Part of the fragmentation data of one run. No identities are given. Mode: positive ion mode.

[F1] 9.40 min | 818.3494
{"peaks": [[421.2464, 5], [633.5965, 22], [653.3173, 5], [662.6875, 2], [671.4042, 4], [711.3381, 5], [729.3793, 19], [731.5790, 7], [765.4379, 4], [782.6930, 7], [783.4106, 100], [797.9025, 2], [800.6469, 2]]}

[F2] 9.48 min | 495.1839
{"peaks": [[127.0136, 14], [147.1148, 2], [175.0131, 4], [179.0443, 14], [181.0233, 44], [195.0387, 13], [209.0542, 9], [227.0431, 9], [239.0431, 3], [257.0532, 5], [283.1052, 22], [313.1153, 65], [329.1098, 3], [369.1772, 100], [383.0600, 7], [439.1218, 97], [495.1830, 60]]}

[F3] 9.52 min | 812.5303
{"peaks": [[207.9259, 89], [343.2835, 3], [381.4242, 3], [442.2625, 3], [454.4176, 6], [461.2675, 3], [528.3719, 5], [605.7098, 100], [606.4557, 4], [627.5997, 73], [645.7624, 15], [659.4490, 2], [707.4745, 2], [714.7274, 45], [725.5590, 95], [726.4050, 3], [734.5323, 3], [746.0311, 2], [749.4579, 4], [754.0355, 3], [768.1594, 2], [776.5227, 4], [780.7233, 4], [794.5951, 2]]}

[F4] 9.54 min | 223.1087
{"peaks": [[95.0829, 3], [105.0299, 20], [117.0881, 3], [123.1496, 4], [145.0707, 22], [149.1576, 5], [151.0692, 2], [153.1761, 3], [159.1733, 2], [163.2020, 7], [165.1327, 3], [177.1147, 32], [180.9583, 4], [195.1254, 9], [205.0936, 100], [206.1648, 3], [207.0060, 22]]}

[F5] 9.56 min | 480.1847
{"peaks": [[423.0922, 11], [424.3051, 13], [435.7878, 3], [461.4385, 2], [462.5527, 14], [463.2267, 100]]}

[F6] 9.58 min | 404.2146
{"peaks": [[123.1202, 7], [165.0963, 9], [179.9710, 7], [190.1806, 8], [205.0674, 7], [221.0728, 25], [225.0447, 7], [241.1736, 7], [257.0269, 8], [269.0851, 10], [271.2303, 8], [285.1537, 16], [299.0347, 12], [301.1542, 8], [318.9609, 16], [327.1472, 7], [330.2084, 18], [340.9061, 11], [344.3027, 7], [344.9130, 9], [347.0644, 10], [365.4013, 11], [368.3348, 12], [369.2636, 29], [374.2644, 14], [386.1989, 100], [387.2196, 77], [395.7924, 15]]}

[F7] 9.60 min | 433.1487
{"peaks": [[91.0532, 1], [98.9830, 6], [133.0994, 1], [147.1148, 11], [151.0134, 1], [159.0782, 1], [161.1305, 1], [163.0132, 1], [181.0234, 1], [189.1611, 2], [208.9505, 1], [210.9469, 1], [215.0802, 1], [215.1397, 3], [223.0486, 4], [226.9836, 1], [241.0587, 1], [244.9939, 19], [279.1105, 4], [321.0244, 8], [332.1305, 1], [377.0864, 14], [433.1480, 100]]}

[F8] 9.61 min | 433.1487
{"peaks": [[159.0740, 3], [215.0748, 11], [222.9822, 11], [226.9336, 2], [244.9381, 14], [279.0159, 30], [320.9808, 48], [322.8626, 8], [335.2032, 9], [377.0523, 100], [387.2188, 3], [388.2086, 9], [433.1516, 70]]}

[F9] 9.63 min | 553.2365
{"peaks": [[287.3191, 4], [345.4102, 3], [353.0823, 6], [368.6828, 3], [383.0716, 4], [403.7183, 6], [410.1624, 4], [424.2124, 3], [435.1507, 4], [452.5504, 5], [455.1553, 4], [469.1598, 74], [477.3737, 4], [486.8867, 4], [493.2499, 6], [495.1967, 100], [497.1869, 4], [508.6513, 4], [509.3767, 5], [510.1474, 3], [511.5302, 3], [512.1577, 9], [517.3918, 8], [518.1447, 3], [534.6596, 14], [535.5788, 42], [536.4218, 6], [543.3854, 4]]}

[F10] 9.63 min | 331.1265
{"peaks": [[98.9829, 2], [101.0584, 6], [175.0129, 67], [181.0233, 2], [227.0434, 5], [231.0747, 20], [275.0640, 18], [331.1259, 100]]}

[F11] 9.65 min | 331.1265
{"peaks": [[83.0618, 6], [101.0728, 3], [174.9771, 46], [180.9918, 10], [203.1189, 3], [209.1177, 3], [210.1825, 5], [211.0559, 5], [226.9630, 8], [229.1461, 2], [231.0197, 36], [243.1244, 7], [249.2302, 3], [253.0292, 39], [254.9773, 8], [271.2527, 9], [273.1772, 4], [275.0049, 100], [280.3450, 2], [285.3450, 2], [286.0676, 2], [286.9223, 3], [296.2266, 2], [299.2445, 3], [301.2546, 2], [303.2016, 4], [313.2089, 32], [314.1930, 9]]}

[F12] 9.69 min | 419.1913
{"peaks": [[71.0808, 4], [85.0990, 11], [127.0459, 57], [149.0029, 24], [167.0513, 3], [245.1126, 3], [247.1414, 4], [255.9276, 3], [265.2593, 5], [272.9130, 5], [275.0169, 100], [293.1770, 37], [296.1839, 3], [297.1626, 10], [299.1361, 5], [301.2280, 8], [333.3840, 3], [341.1206, 3], [357.1117, 5], [359.3994, 9], [361.1796, 6], [363.2703, 8], [387.3663, 7], [392.3806, 3], [401.2496, 36], [402.2925, 20], [403.0852, 5], [409.7332, 5]]}

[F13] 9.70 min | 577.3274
{"peaks": [[149.0212, 100], [150.0247, 7], [175.0362, 4], [193.0465, 85], [194.0503, 7], [385.0865, 5], [533.0995, 15], [534.1011, 4], [577.3273, 77]]}

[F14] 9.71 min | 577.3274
{"peaks": [[237.2301, 14], [257.3153, 17], [335.2675, 9], [349.2180, 11], [415.3223, 33], [416.3399, 10], [455.3191, 13], [463.1231, 14], [464.1830, 11], [478.1652, 13], [479.2289, 20], [493.0849, 51], [495.3139, 14], [515.2551, 12], [517.2379, 64], [519.3016, 26], [533.1890, 17], [534.0359, 28], [536.1523, 32], [541.0660, 12], [542.4223, 12], [547.2674, 21], [550.0380, 14], [551.4065, 20], [559.3781, 100], [560.3411, 86], [569.1494, 44], [570.0382, 9]]}

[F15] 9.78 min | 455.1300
{"peaks": [[192.9645, 12], [241.2835, 8], [307.3171, 12], [309.0625, 8], [319.0697, 15], [331.2041, 22], [353.0671, 13], [355.9625, 21], [367.9065, 9], [371.0689, 8], [375.2055, 36], [378.7585, 15], [383.3011, 9], [391.2436, 8], [392.3133, 13], [393.2055, 19], [395.2680, 34], [396.2373, 16], [398.2213, 12], [406.2422, 13], [410.4324, 31], [411.4665, 17], [413.2585, 19], [420.2325, 8], [436.7597, 100], [437.4955, 57], [438.4044, 56], [446.3411, 64]]}

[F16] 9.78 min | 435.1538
{"peaks": [[98.9829, 30], [147.0784, 12], [147.1147, 3], [148.1175, 1], [149.1215, 1], [208.9501, 3], [210.9468, 11], [212.9442, 3], [223.0493, 1], [224.0516, 1], [225.0546, 1], [228.9997, 1], [244.9941, 3], [245.9972, 3], [246.9981, 4], [281.1160, 1], [283.0480, 3], [321.1388, 1], [322.0269, 2], [322.9124, 1], [323.0294, 3], [359.1498, 1], [378.0905, 2], [379.0915, 6], [403.1398, 3], [435.1532, 100]]}

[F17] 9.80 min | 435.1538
{"peaks": [[208.9639, 4], [210.9043, 8], [212.9225, 5], [217.0573, 2], [229.0482, 4], [244.9677, 2], [246.0189, 2], [279.2222, 2], [281.0516, 7], [296.0930, 2], [320.9398, 37], [322.8510, 100], [323.7385, 3], [324.8504, 28], [335.0915, 3], [337.2993, 3], [377.1265, 18], [378.0986, 11], [379.0515, 43], [390.2512, 10], [399.4713, 3], [403.0847, 83], [417.2716, 8], [418.0407, 3], [426.4040, 2]]}

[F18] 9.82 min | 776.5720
{"peaks": [[303.1056, 5], [342.9089, 6], [353.0437, 5], [461.2839, 2], [489.3907, 5], [509.5490, 3], [591.5950, 100], [612.9796, 7], [657.6544, 7], [665.0790, 4], [689.2394, 3], [692.0598, 3], [710.1804, 6], [733.9146, 13], [740.7690, 9], [741.3983, 2], [757.6489, 3], [758.6641, 6], [759.5027, 6]]}

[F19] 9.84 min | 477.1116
{"peaks": [[205.0488, 9], [250.2126, 10], [295.0219, 10], [343.2094, 8], [358.2141, 7], [370.2388, 6], [379.3725, 7], [389.2479, 6], [392.2350, 9], [393.2167, 20], [403.4330, 10], [414.2285, 11], [416.1506, 15], [416.9832, 8], [419.0338, 16], [421.0610, 98], [431.2713, 11], [433.1962, 21], [433.9698, 15], [439.4201, 7], [441.3918, 10], [448.3315, 6], [450.2272, 10], [456.4936, 9], [458.6526, 20], [459.3789, 100], [460.3698, 68], [468.7712, 49]]}

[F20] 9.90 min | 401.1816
{"peaks": [[129.0426, 4], [221.2730, 3], [245.1558, 3], [257.2752, 4], [260.2682, 4], [264.9160, 3], [271.2545, 8], [274.1852, 3], [283.3336, 7], [291.3193, 3], [311.2820, 7], [313.1101, 4], [317.1536, 4], [325.2176, 4], [327.1941, 10], [338.2227, 5], [341.1328, 24], [342.9669, 3], [357.2428, 13], [358.1331, 4], [365.2742, 20], [369.1735, 5], [371.1059, 3], [374.2191, 4], [383.2317, 100], [384.2310, 11], [392.8912, 12], [401.1809, 41]]}

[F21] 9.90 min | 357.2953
{"peaks": [[91.0530, 4], [105.0321, 59], [105.0680, 3], [106.8690, 2], [115.0374, 26], [149.1305, 5], [215.1759, 6], [217.0957, 3], [219.0793, 3], [221.1505, 3], [227.9222, 6], [235.1631, 3], [237.0874, 3], [243.2078, 3], [247.1647, 6], [267.9638, 38], [275.1987, 3], [287.0006, 3], [293.1279, 3], [295.1443, 3], [298.8427, 5], [311.1382, 5], [316.8535, 100], [317.8583, 5], [321.1231, 4], [326.8489, 24], [339.1334, 7], [341.0133, 7]]}

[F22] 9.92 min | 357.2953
{"peaks": [[113.0422, 16], [114.9410, 33], [132.9332, 25], [207.0910, 4], [217.1228, 4], [221.1744, 12], [226.2574, 6], [227.1490, 22], [235.1037, 22], [237.0168, 7], [243.1927, 7], [245.1537, 100], [246.0470, 3], [247.1820, 5], [259.1360, 4], [261.2505, 5], [283.1102, 7], [298.0592, 3], [299.1152, 4], [301.1620, 5], [311.1167, 8], [313.0437, 4], [325.2727, 6], [326.9998, 4], [339.0952, 89], [340.1124, 12], [341.0556, 60], [348.7863, 6]]}

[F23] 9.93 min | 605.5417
{"peaks": [[93.0690, 5], [95.0844, 35], [97.1000, 22], [99.0796, 1], [107.0842, 6], [109.0998, 30], [111.1154, 14], [113.0585, 2], [121.0994, 17], [123.1151, 14], [125.1303, 2], [135.1150, 20], [137.1307, 8], [149.1306, 9], [151.1461, 5], [153.1254, 2], [163.1457, 2], [165.1618, 5], [177.1628, 1], [191.1758, 2], [247.2385, 8], [249.2548, 2], [265.2491, 17], [267.2648, 8], [295.1631, 1], [436.7415, 1], [485.6611, 1], [605.5416, 100]]}

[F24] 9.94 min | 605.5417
{"peaks": [[135.0413, 13], [151.1401, 12], [265.2827, 75], [267.1914, 27], [321.3002, 26], [338.2307, 12], [399.2032, 20], [417.1558, 20], [435.9368, 19], [462.7425, 21], [485.3039, 18], [486.2242, 16], [489.2058, 24], [498.0255, 22], [517.4356, 12], [519.3039, 24], [520.2175, 27], [520.8760, 56], [525.5612, 19], [538.3241, 12], [545.0491, 18], [546.0220, 19], [547.4154, 19], [560.9532, 14], [569.4263, 23], [587.2290, 100], [588.1976, 69], [597.1824, 26]]}

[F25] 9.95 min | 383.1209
{"peaks": [[95.0851, 6], [105.0315, 6], [109.0999, 30], [155.0349, 4], [155.1047, 6], [183.1152, 4], [202.0485, 3], [202.0606, 3], [229.9214, 5], [247.0694, 100], [264.9826, 6], [275.9867, 3], [300.0986, 4], [318.8505, 9], [327.0714, 6], [330.8044, 4], [344.1618, 4]]}

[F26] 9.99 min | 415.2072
{"peaks": [[91.0847, 3], [119.0256, 100], [127.0234, 8], [133.0350, 5], [151.1715, 3], [247.0392, 6], [277.1912, 4], [279.1131, 6], [295.2023, 34], [354.1803, 14], [355.0749, 4], [357.1703, 3], [359.1807, 3], [371.3799, 4], [397.1606, 18], [398.3234, 3], [406.4779, 11]]}

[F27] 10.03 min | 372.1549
{"peaks": [[101.0583, 9], [105.0320, 100], [106.0356, 12], [111.0426, 15], [114.0369, 4], [116.9661, 6], [129.0526, 13], [140.9879, 8], [192.0856, 8], [195.0328, 26], [196.0361, 27], [205.0978, 61], [206.1017, 7], [226.2062, 4], [245.9567, 8], [246.9574, 8], [265.9464, 4], [267.9962, 4], [269.2616, 16], [283.2589, 36], [288.1336, 6], [363.9596, 7]]}

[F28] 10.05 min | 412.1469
{"peaks": [[209.0929, 14], [351.1307, 100]]}

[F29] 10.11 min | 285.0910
{"peaks": [[87.1060, 12], [97.1222, 5], [109.1284, 4], [131.1214, 9], [141.0854, 9], [173.0007, 19], [178.9825, 14], [187.0143, 9], [201.1783, 5], [203.0092, 5], [211.1027, 12], [221.0636, 8], [223.1697, 11], [225.0816, 17], [229.0750, 28], [238.1949, 4], [239.2609, 8], [239.8672, 7], [241.0214, 22], [241.9865, 11], [243.0572, 56], [243.8991, 4], [249.0952, 6], [253.1141, 6], [257.1366, 11], [266.1780, 5], [267.1778, 100], [268.1515, 11]]}

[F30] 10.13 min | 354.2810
{"peaks": [[103.0461, 100], [175.0382, 86], [337.1989, 56]]}

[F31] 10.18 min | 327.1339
{"peaks": [[91.0531, 12], [98.9829, 3], [105.0321, 100], [129.0681, 9], [171.0416, 2], [207.1138, 9], [233.0327, 3], [249.0874, 7], [327.1333, 5]]}

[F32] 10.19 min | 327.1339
{"peaks": [[105.0145, 86], [128.9907, 6], [205.0379, 31], [207.0464, 100], [221.1277, 3], [248.9650, 6], [250.9432, 10], [267.0605, 3], [309.0769, 11]]}

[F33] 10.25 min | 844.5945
{"peaks": [[338.4194, 2], [564.2867, 4], [659.7102, 100], [661.0403, 5], [714.5549, 2], [757.5277, 13], [786.5419, 3], [806.2377, 3], [809.3328, 2], [812.5421, 4], [826.6013, 4]]}

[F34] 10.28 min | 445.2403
{"peaks": [[103.0990, 5], [174.9920, 7], [202.1919, 4], [209.0418, 4], [212.9975, 4], [222.1663, 4], [253.1792, 12], [255.1904, 6], [299.3034, 9], [309.0748, 7], [333.3163, 9], [346.9807, 10], [355.9578, 7], [363.1927, 5], [373.2675, 10], [382.4350, 9], [384.4283, 16], [385.1349, 12], [387.2795, 7], [399.2791, 15], [401.3490, 16], [402.9200, 9], [411.4507, 8], [415.1429, 12], [427.3210, 77], [428.3362, 4], [429.1452, 100], [436.7188, 49]]}

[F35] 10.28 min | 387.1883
{"peaks": [[175.0128, 12], [231.0746, 8], [275.0638, 10], [331.1256, 100], [387.1874, 11]]}

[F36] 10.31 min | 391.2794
{"peaks": [[113.1159, 37], [148.9486, 80], [149.9183, 48], [166.9276, 17], [168.0655, 5], [261.2688, 11], [262.1359, 21], [272.0927, 3], [279.0663, 58], [280.1327, 100], [306.8182, 4], [326.1759, 2], [329.2541, 10], [332.1821, 2], [333.0485, 9], [334.0110, 6], [336.2782, 2], [336.9933, 26], [346.3417, 5], [348.1067, 5], [348.8724, 4], [350.3085, 5], [357.1829, 12], [364.2349, 3], [374.1826, 58], [375.2459, 19], [383.7144, 5], [384.9281, 3]]}

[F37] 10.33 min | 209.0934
{"peaks": [[85.0677, 7], [95.1005, 4], [99.0513, 5], [107.1084, 5], [111.0820, 3], [123.0996, 3], [127.1469, 3], [132.9921, 2], [135.1241, 6], [139.0706, 9], [147.1073, 3], [149.1565, 6], [151.2002, 11], [153.1300, 16], [163.1366, 10], [165.1150, 2], [166.9874, 5], [173.0768, 5], [181.2050, 6], [191.1777, 100], [192.1365, 6]]}

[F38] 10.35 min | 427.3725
{"peaks": [[99.9408, 2], [101.0584, 51], [111.0425, 100], [128.0693, 4], [129.0528, 51], [136.0590, 3], [147.0638, 5], [179.0303, 2], [187.1080, 4], [188.1111, 5], [210.1431, 4], [211.1491, 4], [245.1489, 2], [269.2081, 4], [305.1069, 3], [318.8507, 4], [369.3993, 2], [409.2229, 7]]}

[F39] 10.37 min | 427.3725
{"peaks": [[111.0504, 3], [128.9758, 11], [269.1446, 100], [287.2733, 23], [305.0582, 3], [367.1090, 4], [409.2296, 8], [410.3457, 3]]}

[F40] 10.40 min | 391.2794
{"peaks": [[113.0798, 28], [149.0005, 72], [166.9665, 20], [261.0197, 24], [279.1077, 100], [313.2152, 3], [373.2740, 10]]}

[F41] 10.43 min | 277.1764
{"peaks": [[165.0522, 17], [193.1193, 6], [221.1139, 100], [277.1757, 94]]}

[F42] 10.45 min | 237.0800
{"peaks": [[105.0322, 3], [116.9664, 85], [134.9767, 12], [152.9870, 3], [195.0331, 100], [227.9220, 4]]}

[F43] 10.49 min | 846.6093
{"peaks": [[497.3547, 2], [562.3260, 15], [564.2903, 17], [582.4908, 3], [590.2988, 3], [639.4872, 5], [648.5704, 2], [659.7194, 6], [661.6754, 100], [679.9523, 6], [682.6099, 3], [748.6389, 4], [758.2100, 3], [759.5153, 9], [761.3822, 3], [765.1754, 2], [783.5928, 2], [793.7280, 4], [811.5415, 3], [828.2620, 6], [828.9858, 3]]}

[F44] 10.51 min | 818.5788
{"peaks": [[330.2994, 2], [546.3730, 2], [564.1738, 2], [632.0138, 3], [632.7130, 2], [633.6123, 100], [709.9160, 3], [716.8549, 2], [729.2671, 3], [731.6044, 14], [757.1113, 2], [801.2238, 11], [801.9095, 3]]}

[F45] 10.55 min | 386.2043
{"peaks": [[97.0910, 4], [105.0321, 100], [156.8047, 5], [294.9467, 6], [297.2387, 17], [313.1135, 9], [326.1985, 6]]}

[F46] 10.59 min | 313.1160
{"peaks": [[83.0359, 21], [174.9145, 16], [193.0538, 13], [205.0324, 11], [227.1486, 8], [228.2382, 4], [231.1374, 3], [253.2335, 8], [257.0097, 100], [267.2022, 6], [271.1434, 3], [277.2818, 2], [295.2268, 12]]}

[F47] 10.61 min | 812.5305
{"peaks": [[207.9493, 91], [454.2688, 2], [546.2603, 4], [548.3804, 3], [605.5872, 84], [606.3022, 4], [627.6533, 85], [636.4882, 4], [645.5435, 2], [712.7515, 4], [714.7892, 38], [725.5310, 100], [730.4218, 3], [732.4211, 3], [794.5702, 5], [795.4786, 6]]}

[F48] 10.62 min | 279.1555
{"peaks": [[95.0842, 60], [105.0320, 99], [107.0842, 17], [109.0997, 73], [111.0790, 23], [121.0994, 27], [123.1154, 37], [135.1150, 34], [137.0940, 100], [137.1305, 25], [139.1095, 30], [149.0211, 77], [149.1297, 24], [151.1084, 24], [151.1467, 19], [173.1283, 17], [193.1550, 28], [201.0425, 24], [203.1758, 17], [219.1714, 20], [222.1170, 22], [223.0702, 17], [223.1205, 56], [243.2057, 24], [255.9104, 18], [261.1269, 22], [261.1785, 23], [261.2173, 75]]}

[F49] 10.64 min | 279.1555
{"peaks": [[111.0325, 4], [135.0824, 3], [139.0438, 3], [148.9584, 14], [151.1412, 2], [157.0670, 4], [159.1150, 5], [161.0497, 5], [163.0468, 3], [166.9940, 11], [191.2169, 4], [204.9758, 100], [209.0632, 4], [219.0814, 3], [220.1776, 3], [221.1151, 8], [223.0499, 9], [233.1929, 5], [234.1266, 4], [235.1359, 5], [236.1640, 5], [237.1913, 3], [237.9086, 3], [243.1901, 7], [247.2354, 3], [251.1019, 10], [261.1271, 56], [262.1675, 3]]}

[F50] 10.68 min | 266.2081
{"peaks": [[100.1107, 2], [105.0321, 5], [106.0354, 3], [138.1258, 7], [141.0890, 1], [166.1202, 6], [167.1042, 1], [184.1304, 2], [223.9748, 14], [224.9755, 33], [248.1971, 7], [266.2076, 100]]}

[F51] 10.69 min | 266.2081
{"peaks": [[105.0459, 4], [106.0248, 6], [121.1237, 6], [135.0638, 3], [139.0943, 3], [147.1603, 3], [162.0423, 4], [167.0572, 60], [182.1979, 3], [193.1798, 3], [194.1063, 3], [202.9857, 3], [207.0178, 2], [208.1842, 4], [210.1097, 3], [211.0501, 6], [220.1024, 7], [224.0513, 18], [230.0558, 2], [234.2141, 2], [238.1263, 8], [248.1138, 100], [249.2234, 12]]}

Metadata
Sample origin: Homo sapiens
Acquired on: LTQ Orbitrap Velos
Preparation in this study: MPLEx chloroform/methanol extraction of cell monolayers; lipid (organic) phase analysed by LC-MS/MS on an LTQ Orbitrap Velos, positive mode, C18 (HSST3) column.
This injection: strain: Calu-3; extract: MPLEx chloroform/methanol, organic phase (lipids); material: cultured lung cells, lipid extract; method: lipidomics LC-MS/MS, positive mode, C18 column, LTQ Orbitrap Velos; treatment: pandemic H1N1 influenza virus (Cal04); time: 36 h
Project: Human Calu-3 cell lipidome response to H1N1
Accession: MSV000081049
